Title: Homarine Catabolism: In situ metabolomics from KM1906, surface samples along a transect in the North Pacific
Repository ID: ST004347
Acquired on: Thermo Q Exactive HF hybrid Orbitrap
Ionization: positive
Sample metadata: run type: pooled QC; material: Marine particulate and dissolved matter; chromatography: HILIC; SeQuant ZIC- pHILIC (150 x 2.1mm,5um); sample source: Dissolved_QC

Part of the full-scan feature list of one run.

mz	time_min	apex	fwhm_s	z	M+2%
135.102	1.87	1.8e6	6	1	2
152.128	1.87	1.9e5	6	-	-
229.191	1.87	1.3e5	8	-	-
244.191	1.88	5.0e5	12	1	-
195.092	1.88	4.7e5	12	1	-
165.113	1.88	4.4e5	8	-	-
172.076	1.88	3.1e5	9	-	-
128.107	1.88	2.2e5	11	-	-
182.139	1.88	1.8e5	6	-	-
139.112	1.88	1.3e5	14	-	-
348.249	1.88	1.3e5	9	-	-
286.157	1.88	1.2e5	12	-	-
121.102	1.88	1.1e5	28	-	-
344.228	1.90	3.8e5	8	1	9
211.087	1.90	3.6e5	18	-	-
347.243	1.90	2.5e5	11	-	-
134.090	1.90	1.8e5	6	-	-
128.954	1.90	1.1e5	18	-	-
198.149	1.91	1.7e5	18	-	-
162.092	1.91	1.4e5	14	-	-
190.050	1.93	1.5e6	6	1	-
72.082	1.93	7.5e5	20	-	-
172.039	1.93	3.1e5	7	-	-
125.037	1.93	1.3e5	5	-	-
166.086	1.94	3.2e6	7	1	-
250.087	1.94	3.7e5	10	1	-
125.060	1.94	1.2e5	7	-	-
222.092	1.94	1.2e5	18	-	-
121.029	1.94	1.1e5	7	-	-
296.046	1.96	1.6e6	358	1	-
300.202	1.96	4.4e5	7	1	90
283.175	1.96	2.1e5	7	-	-
284.140	1.96	1.4e5	12	-	-
235.913	1.96	1.1e5	33	-	-
220.097	1.96	1.1e5	8	-	-
143.107	1.97	2.8e5	8	-	-
179.128	1.97	2.6e5	9	-	-
107.086	1.97	1.4e5	31	-	-
154.086	1.97	1.2e5	10	-	-
167.107	1.99	5.4e5	10	1	-
151.092	1.99	4.0e5	8	1	-
219.057	1.99	2.4e5	6	1	-
126.092	1.99	1.7e5	11	-	-
148.076	1.99	1.6e5	9	-	-
125.096	1.99	1.5e5	14	-	-
289.122	1.99	1.4e5	6	-	-
121.086	1.99	1.4e5	6	-	-
85.065	1.99	1.1e5	10	-	-
248.186	2.00	3.9e5	10	1	-
536.210	2.00	2.9e5	5	-	-
266.081	2.00	2.7e5	14	-	-
520.356	2.00	2.4e5	13	1	-
212.165	2.00	2.2e5	20	1	-
230.175	2.00	1.5e5	8	-	-
185.117	2.02	2.6e5	13	-	-
291.138	2.02	1.5e5	5	-	-
239.149	2.03	8.4e5	7	1	-
256.176	2.03	3.2e5	7	1	-
196.076	2.03	1.8e5	11	-	-
244.986	2.03	1.2e5	10	-	-
100.076	2.05	3.0e6	6	1	-
138.092	2.05	2.9e5	14	-	-
172.133	2.06	3.4e5	12	1	-
135.102	2.08	7.8e5	6	-	-
112.076	2.08	3.6e5	80	-	-
251.082	2.08	1.7e5	13	1	-
171.102	2.08	1.4e5	9	-	-
117.103	2.08	1.3e5	9	-	-
127.039	2.08	1.2e5	6	-	-
152.128	2.09	6.6e5	6	-	-
117.091	2.09	2.7e5	6	-	-
154.050	2.09	2.7e5	10	-	-
343.296	2.09	1.5e5	27	-	-
114.092	2.11	2.7e7	6	1	-
224.071	2.11	8.0e5	10	1	-
155.118	2.11	2.4e5	7	-	-
195.123	2.12	2.5e6	6	1	-
96.081	2.12	6.4e5	61	-	-
212.149	2.12	4.0e5	6	-	-
160.076	2.12	2.5e5	13	-	-
103.087	2.12	2.2e5	5	-	-
240.181	2.12	1.3e5	6	-	-
115.089	2.12	1.2e5	5	-	-
239.082	2.14	9.0e5	15	1	-
134.060	2.14	1.2e5	6	-	-
91.030	2.14	1.2e5	323	-	-
135.097	2.15	1.1e6	13	1	-
124.076	2.15	4.5e5	10	1	-
200.165	2.15	2.3e5	15	-	-
136.100	2.15	1.2e5	12	-	-
216.160	2.17	1.2e5	6	-	-
226.050	2.18	3.8e5	11	-	-
182.154	2.18	2.7e5	8	-	-
131.061	2.18	2.7e5	6	-	-
198.149	2.18	1.9e5	6	-	-
181.026	2.18	1.7e5	5	-	-
261.217	2.18	1.1e5	5	-	-
368.426	2.18	1.0e5	26	-	-
214.050	2.20	6.6e5	7	1	-
190.050	2.20	4.7e5	20	1	-
146.060	2.22	3.0e6	5	1	5
227.176	2.22	2.2e6	5	1	-
202.180	2.22	2.1e6	6	1	-
200.071	2.22	1.1e6	7	1	11
158.118	2.22	5.0e5	6	1	-
198.055	2.22	4.5e5	8	1	-
172.076	2.22	4.5e5	5	-	-
271.957	2.22	1.5e5	5	-	-
166.098	2.22	1.5e5	128	-	-
230.140	2.22	1.4e5	45	-	-
172.039	2.22	1.3e5	5	-	-
174.055	2.23	3.9e7	5	1	1
140.034	2.23	5.9e6	5	1	-
188.071	2.23	2.4e6	5	1	-
122.024	2.23	1.6e6	5	1	-
239.139	2.23	1.4e6	5	1	-
110.060	2.23	1.2e6	9	1	-
284.197	2.23	1.1e6	5	1	-
201.066	2.23	9.4e5	5	1	-
202.086	2.23	6.0e5	5	-	-
223.971	2.23	4.5e5	5	-	-
225.969	2.23	4.3e5	5	-	-
89.060	2.23	3.4e5	5	-	-
213.066	2.23	3.3e5	6	-	-
177.065	2.23	3.3e5	5	-	-
163.050	2.23	3.3e5	5	-	-
225.066	2.23	2.9e5	6	-	-
161.071	2.23	2.7e5	7	-	-
232.155	2.23	2.6e5	4	-	-
171.055	2.23	2.6e5	5	-	-
98.061	2.23	2.5e5	5	-	-
155.107	2.23	2.4e5	5	-	-
187.144	2.23	2.2e5	4	-	-
168.102	2.23	2.2e5	5	-	-
169.102	2.23	2.2e5	5	-	-
223.087	2.23	2.1e5	8	-	-
169.086	2.23	2.1e5	5	-	-
172.097	2.23	1.7e5	6	-	-
99.045	2.23	1.6e5	4	-	-
215.082	2.23	1.5e5	7	-	-
315.158	2.23	1.5e5	5	-	-
116.017	2.23	1.4e5	4	-	-
194.045	2.23	1.4e5	3	-	-
128.050	2.23	1.3e5	5	-	-
215.045	2.23	1.3e5	5	-	-
261.121	2.23	1.3e5	5	-	-
242.045	2.23	1.3e5	5	-	-
133.086	2.23	1.2e5	5	-	-
150.055	2.23	1.2e5	6	-	-
264.066	2.23	1.1e5	4	-	-
123.081	2.23	1.1e5	5	-	-
255.077	2.23	1.1e5	5	-	-
151.097	2.24	3.9e6	4	1	-
247.167	2.24	3.9e6	5	1	-
124.087	2.24	2.8e6	5	1	-
168.123	2.24	1.7e6	4	1	14
88.040	2.24	1.0e6	5	-	-
152.071	2.24	8.9e5	5	1	-
189.066	2.24	8.3e5	4	-	-
166.086	2.24	7.5e5	5	1	12
150.076	2.24	7.5e5	5	-	-
197.071	2.24	5.6e5	12	1	-
144.102	2.24	5.2e5	7	-	-
116.107	2.24	4.5e5	220	-	-
186.113	2.24	3.2e5	5	-	-
217.107	2.24	3.0e5	4	-	-
280.176	2.24	2.9e5	4	-	-
173.071	2.24	2.7e5	25	-	-
328.165	2.24	2.6e5	4	1	-
196.155	2.24	2.5e5	3	-	-
164.071	2.24	2.4e5	5	-	-
199.050	2.24	2.2e5	5	-	-
216.066	2.24	2.0e5	8	-	-
267.077	2.24	1.9e5	5	-	-
94.029	2.24	1.9e5	5	-	-
156.102	2.24	1.8e5	14	-	-
169.076	2.24	1.7e5	5	-	-
195.134	2.24	1.7e5	3	-	-
202.144	2.24	1.5e5	5	-	-
137.071	2.24	1.5e5	8	-	-
187.050	2.24	1.4e5	29	-	-
204.066	2.24	1.4e5	5	-	-
173.081	2.24	1.3e5	4	-	-
240.066	2.24	1.3e5	4	-	-
241.061	2.24	1.2e5	16	-	-
166.050	2.24	1.2e5	5	-	-
82.066	2.24	1.1e5	7	-	-
142.086	2.24	1.1e5	22	-	-
217.061	2.24	1.0e5	7	-	-
138.055	2.26	2.0e6	7	1	-
360.248	2.26	2.7e5	11	1	-
193.103	2.26	1.2e5	11	-	-
98.072	2.26	1.1e5	14	-	-
119.061	2.28	1.0e6	15	1	-
314.185	2.28	8.9e5	10	-	-
359.243	2.28	6.0e5	10	-	-
315.191	2.28	4.1e5	9	1	-
192.096	2.28	3.5e5	9	-	-
89.108	2.28	2.1e5	49	-	-
225.208	2.28	1.9e5	40	-	-
313.178	2.28	1.2e5	10	-	-
141.114	2.28	1.2e5	35	-	-
125.071	2.29	5.2e5	22	-	-
72.082	2.31	7.4e5	191	-	-
86.061	2.32	3.6e5	39	-	-
170.071	2.34	1.3e5	22	-	-
230.248	2.34	1.1e5	21	-	-
147.055	2.43	1.1e6	39	-	-
89.072	2.46	3.0e5	18	-	-
103.956	2.48	1.4e5	19	-	-
144.982	2.49	4.9e6	21	1	46
233.915	2.49	1.1e6	13	1	86
353.936	2.49	3.1e5	31	-	-
151.012	2.49	1.3e5	21	-	-
149.014	2.51	2.9e5	22	-	-
237.911	2.51	2.1e5	12	-	-
355.935	2.51	1.3e5	31	-	-
146.060	2.57	2.5e6	22	-	-
112.062	2.60	1.5e5	16	-	-
147.063	2.61	2.2e5	22	-	-
123.056	2.66	1.5e5	23	-	-
128.954	2.68	1.8e5	88	-	-
97.040	2.71	5.8e5	18	1	-
96.045	2.77	3.7e6	23	1	-
70.066	2.81	3.4e5	19	-	-
69.046	2.81	1.8e5	23	-	-
96.081	2.86	4.8e5	193	-	-
175.039	2.91	1.1e5	23	-	-
87.092	2.98	2.9e5	20	-	-
131.076	2.98	1.1e5	20	-	-
140.034	3.11	4.6e5	22	1	-
122.024	3.12	3.3e5	15	1	-
112.062	3.28	1.7e5	15	-	-
120.056	3.30	2.2e5	48	1	-
70.066	3.31	3.7e5	29	1	-
121.040	3.38	1.2e5	39	-	-
87.092	3.42	2.7e5	10	-	-
135.056	3.44	1.4e5	23	-	-
87.092	3.50	2.7e5	86	-	-
86.061	3.53	1.9e5	38	-	-
70.066	3.58	3.7e5	4	-	-
124.040	3.59	8.4e6	34	1	1
75.056	3.59	2.4e5	33	-	-
102.092	3.62	1.7e5	24	-	-
138.055	3.64	2.9e5	19	-	-
70.066	3.66	3.1e5	4	-	-
116.071	3.67	3.2e6	26	1	-
98.061	3.67	1.8e5	18	-	-
97.040	3.76	2.3e5	17	-	-
110.061	3.81	2.8e5	30	1	-
118.123	3.83	1.4e5	41	-	-
190.050	3.93	5.7e5	44	1	-
139.050	4.18	1.3e5	46	-	-
112.062	4.22	2.4e5	22	-	-
70.066	4.25	3.8e5	37	-	-
102.092	4.26	1.7e5	26	-	-
383.153	4.40	1.7e5	47	-	-
70.066	4.45	3.4e5	34	1	-
520.356	4.51	3.0e5	34	-	-
521.359	4.59	1.0e5	34	-	-
85.052	4.62	6.8e5	18	1	-
163.050	4.62	2.7e5	52	1	-
187.999	4.62	2.2e5	21	-	-
273.089	4.62	1.8e5	32	-	-
339.346	4.63	3.4e5	587	-	-
107.967	4.70	2.6e5	26	-	-
338.342	4.71	1.3e6	610	-	-
492.324	4.76	1.4e5	308	-	-
141.047	4.77	2.0e5	26	-	-
136.062	4.77	1.7e5	30	-	-
166.080	4.77	1.6e5	35	-	-
96.045	4.79	1.1e7	29	1	-
125.071	4.79	2.6e5	122	-	-
112.062	4.88	1.4e5	16	-	-
181.102	4.90	3.2e5	31	1	-
70.066	4.93	3.5e5	12	1	-
125.071	4.99	2.4e5	10	-	-
114.067	5.12	1.5e5	28	-	-
70.066	5.13	3.2e5	12	-	-
125.071	5.15	2.1e5	7	-	-
143.084	5.16	1.6e5	4	-	-
136.994	5.27	1.9e5	32	-	-
174.137	5.28	2.6e5	30	-	-
128.131	5.28	1.7e5	30	-	-
313.144	5.30	1.5e5	581	-	-
97.085	5.31	2.8e5	7	-	-
125.071	5.33	2.5e5	22	-	-
87.092	5.34	2.4e5	208	-	-
269.035	5.36	1.9e5	301	-	-
136.051	5.38	2.4e5	28	-	-
207.124	5.39	6.3e5	513	-	-
97.085	5.39	3.6e5	7	-	-
139.988	5.39	1.9e5	260	-	-
141.114	5.41	1.2e5	50	-	-
207.018	5.45	2.5e5	443	-	-
97.085	5.50	4.6e5	4	-	-
112.062	5.50	1.5e5	12	-	-
90.092	5.50	1.3e5	27	-	-
274.274	5.53	1.1e5	463	-	-
142.078	5.59	3.1e6	37	1	4
92.038	5.59	1.2e6	564	-	-
97.085	5.59	5.5e5	6	-	-
139.059	5.59	3.1e5	31	-	-
140.068	5.59	2.5e5	34	-	-
199.127	5.64	3.8e5	31	-	-
141.074	5.65	6.5e7	33	-	-
142.080	5.65	2.0e7	33	1	-
138.055	5.65	4.3e6	32	-	-
339.265	5.65	4.5e5	341	-	-
115.123	5.65	4.4e5	169	1	-
143.078	5.65	3.4e5	30	1	-
341.104	5.65	2.1e5	104	-	-
182.165	5.65	1.6e5	302	-	-
358.201	5.65	1.1e5	82	-	-
97.085	5.67	5.1e5	5	-	-
125.071	5.67	2.5e5	19	-	-
193.002	5.67	2.1e5	438	-	-
98.091	5.67	1.7e5	30	-	-
200.134	5.67	1.2e5	29	-	-
102.092	5.70	2.1e5	393	-	-
91.030	5.74	1.1e5	136	-	-
116.107	5.79	3.4e5	140	-	-
156.991	5.81	1.1e5	428	-	-
61.040	5.85	1.5e6	25	-	-
149.014	5.87	1.3e5	96	-	-
118.123	6.01	1.8e5	30	-	-
96.081	6.15	3.7e5	58	-	-
139.050	6.26	3.3e5	32	-	-
247.167	6.34	8.7e5	345	-	-
137.046	6.41	1.3e5	35	-	-
248.170	6.46	1.2e5	321	-	-
125.071	6.59	3.0e5	74	-	-
112.062	6.59	1.9e5	7	-	-
99.056	6.59	1.3e5	31	-	-
118.065	6.64	8.9e5	25	-	-
130.159	6.73	2.7e5	390	1	-
144.102	6.75	1.2e5	30	-	-
132.102	6.76	2.9e5	270	-	-
86.061	6.79	2.4e5	164	-	-
128.954	6.86	2.0e5	33	-	-
142.080	6.87	1.2e5	40	-	-
127.073	6.90	2.4e5	34	-	-
118.052	6.90	1.1e5	10	-	-
96.081	6.95	3.0e5	5	-	-
76.076	6.97	3.5e6	25	1	-
117.049	7.04	6.0e6	24	1	2
118.065	7.04	8.7e5	7	-	-
116.052	7.04	1.4e5	23	-	-
112.051	7.06	1.9e5	30	-	-
233.090	7.06	1.7e5	17	-	-
197.067	7.07	1.0e5	28	-	-
190.050	7.13	2.8e5	26	-	-
106.087	7.13	1.8e5	61	-	-
140.034	7.19	3.4e5	5	-	-
125.071	7.19	2.6e5	37	-	-
87.094	7.22	1.7e5	19	-	-
130.159	7.24	2.6e5	67	-	-
183.016	7.24	2.1e5	23	-	-
172.116	7.24	1.1e5	178	-	-
141.074	7.25	9.8e5	5	-	-
142.080	7.25	3.4e5	3	-	-
225.208	7.25	1.7e5	177	-	-
89.108	7.25	1.7e5	346	-	-
133.099	7.27	4.0e5	22	-	-
96.081	7.30	3.1e5	55	-	-
165.988	7.32	1.1e5	21	-	-
119.992	7.33	1.3e5	23	-	-
181.012	7.35	5.9e7	23	1	-
140.034	7.35	5.9e5	18	-	-
146.081	7.35	1.2e5	27	-	-
112.040	7.35	1.1e5	21	-	-
180.008	7.36	1.1e6	23	-	-
128.071	7.36	1.9e5	17	-	-
135.055	7.36	1.3e5	13	-	-
118.419	7.36	1.2e5	9	-	-
72.082	7.38	6.2e5	127	1	-
100.076	7.38	3.1e5	178	-	-
112.062	7.38	1.8e5	10	-	-
141.114	7.38	1.6e5	123	-	-
118.066	7.39	1.1e6	41	-	-
88.076	7.41	7.4e5	191	-	-
111.092	7.44	7.4e5	80	-	-
62.061	7.47	6.4e5	82	-	-
70.066	7.47	3.9e5	193	-	-
123.097	7.47	3.3e5	23	-	-
118.087	7.49	1.1e8	22	1	-
176.140	7.49	4.3e5	18	-	-
127.050	7.49	1.6e5	24	-	-
118.419	7.49	1.5e5	10	-	-
117.755	7.49	1.5e5	18	-	-
124.100	7.50	1.3e7	21	-	-
86.061	7.50	3.9e5	112	-	-
119.084	7.52	4.3e5	22	-	-
123.103	7.52	1.4e5	19	-	-
141.066	7.52	1.2e5	23	-	-
139.050	7.52	1.1e5	31	-	-
83.061	7.55	1.0e6	403	-	-
75.100	7.56	1.9e5	189	-	-
171.113	7.58	1.1e6	220	-	-
167.154	7.58	2.8e5	163	-	-
